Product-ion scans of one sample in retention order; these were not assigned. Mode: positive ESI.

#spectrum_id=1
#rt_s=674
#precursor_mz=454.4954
       m/z         RA
---------------------
   131.076      0.067
   145.172      0.056
   195.108      0.069
   218.200      0.052
   228.265      0.050
   282.274      0.044
   282.315      0.127
   284.325      0.192
   298.310      0.096
   300.325      0.347
   314.348      0.049
   338.374      0.148
   352.379      0.061
   366.403      0.067
   406.441      0.047
   452.349      0.057
   452.477      0.053
   452.517      1.000

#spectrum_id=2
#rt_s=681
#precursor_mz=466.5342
       m/z         RA
---------------------
   119.961      0.070
   153.151      0.054
   267.272      0.062
   272.287      0.065
   300.289      0.052
   300.319      0.099
   314.299      0.053
   323.331      0.065
   328.354      0.072
   338.373      0.090
   338.404      0.051
   340.391      0.143
   356.387      0.109
   368.344      0.052
   401.172      0.063
   466.532      1.000

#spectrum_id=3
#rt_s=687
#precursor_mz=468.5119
       m/z         RA
---------------------
   112.120      0.061
   233.175      0.067
   242.279      0.071
   272.291      0.130
   284.263      0.065
   296.331      0.094
   298.312      0.170
   300.335      0.234
   301.333      0.069
   310.355      0.103
   339.383      0.068
   340.397      0.132
   341.383      0.070
   342.423      0.065
   356.390      0.147
   381.429      0.067
   419.250      0.060
   466.538      1.000

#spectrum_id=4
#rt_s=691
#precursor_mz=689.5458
       m/z         RA
---------------------
   145.103      0.043
   163.112      0.044
   188.147      0.045
   243.078      0.046
   261.217      0.057
   363.047      0.042
   365.284      0.061
   376.325      0.046
   406.290      0.053
   433.302      1.000
   434.309      0.445
   435.311      0.113
   452.298      0.063
   475.305      0.046
   564.647      0.046
   640.612      0.042
   686.436      0.093
   689.548      0.422

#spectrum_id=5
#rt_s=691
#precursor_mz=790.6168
       m/z         RA
---------------------
   117.958      0.031
   119.955      0.045
   402.288      0.033
   408.147      0.038
   420.277      0.123
   421.261      0.043
   547.435      0.037
   722.524      0.039
   722.623      1.000
   723.635      0.410
   724.636      0.158

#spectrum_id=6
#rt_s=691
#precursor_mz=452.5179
       m/z         RA
---------------------
    95.085      0.035
   167.065      0.030
   199.208      0.034
   218.092      0.033
   282.326      0.031
   284.333      0.061
   300.319      0.053
   324.372      0.050
   335.153      0.034
   338.379      0.156
   352.410      0.035
   366.409      0.034
   380.773      0.030
   450.513      0.064
   452.515      1.000

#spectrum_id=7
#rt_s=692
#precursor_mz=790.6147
       m/z         RA
---------------------
   101.058      0.069
   125.095      0.062
   150.131      0.069
   213.094      0.073
   252.130      0.083
   339.227      0.053
   420.270      0.255
   421.269      0.109
   495.408      0.079
   496.401      0.061
   511.493      0.062
   513.358      0.069
   722.626      1.000
   723.631      0.421
   724.587      0.079
   724.619      0.123

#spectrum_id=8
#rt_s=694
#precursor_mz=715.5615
       m/z         RA
---------------------
   172.105      0.054
   247.128      0.045
   310.306      0.108
   415.289      0.075
   433.307      1.000
   434.309      0.350
   435.313      0.065
   461.354      0.047
   574.411      0.050
   597.481      0.049
   619.473      0.058
   715.559      0.382

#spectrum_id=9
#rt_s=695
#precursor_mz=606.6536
       m/z         RA
---------------------
   209.086      0.027
   267.258      0.040
   268.286      0.026
   284.326      0.068
   296.333      0.089
   298.304      0.041
   300.319      0.035
   323.301      0.040
   323.330      0.063
   328.359      0.089
   340.363      0.028
   352.391      0.077
   354.369      0.041
   356.379      0.030
   590.654      0.025
   604.628      0.067
   604.687      0.040
   606.654      1.000

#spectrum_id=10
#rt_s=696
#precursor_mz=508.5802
       m/z         RA
---------------------
   256.297      0.021
   284.330      0.028
   338.376      0.021
   356.388      0.203
   357.391      0.048
   506.520      0.005
   506.569      0.010
   508.581      1.000

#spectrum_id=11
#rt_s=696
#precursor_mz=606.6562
       m/z         RA
---------------------
   265.243      0.029
   267.266      0.157
   282.314      0.047
   284.339      0.040
   285.335      0.038
   296.331      0.125
   300.332      0.069
   323.326      0.062
   328.358      0.075
   340.386      0.031
   352.355      0.042
   352.387      0.096
   354.374      0.038
   356.396      0.049
   590.667      0.031
   591.667      0.033
   604.679      0.069
   606.655      1.000

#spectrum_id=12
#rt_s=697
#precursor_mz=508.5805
       m/z         RA
---------------------
   256.303      0.023
   284.330      0.037
   338.373      0.014
   356.388      0.238
   357.389      0.034
   506.566      0.016
   508.580      1.000

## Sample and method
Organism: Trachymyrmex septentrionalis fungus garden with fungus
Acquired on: maXis
Run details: material: fungus garden; strain: JKS1884; method: C18 reverse phase, ESI positive, maXis Q-TOF; extract: dichloromethane-methanol 2:1
Data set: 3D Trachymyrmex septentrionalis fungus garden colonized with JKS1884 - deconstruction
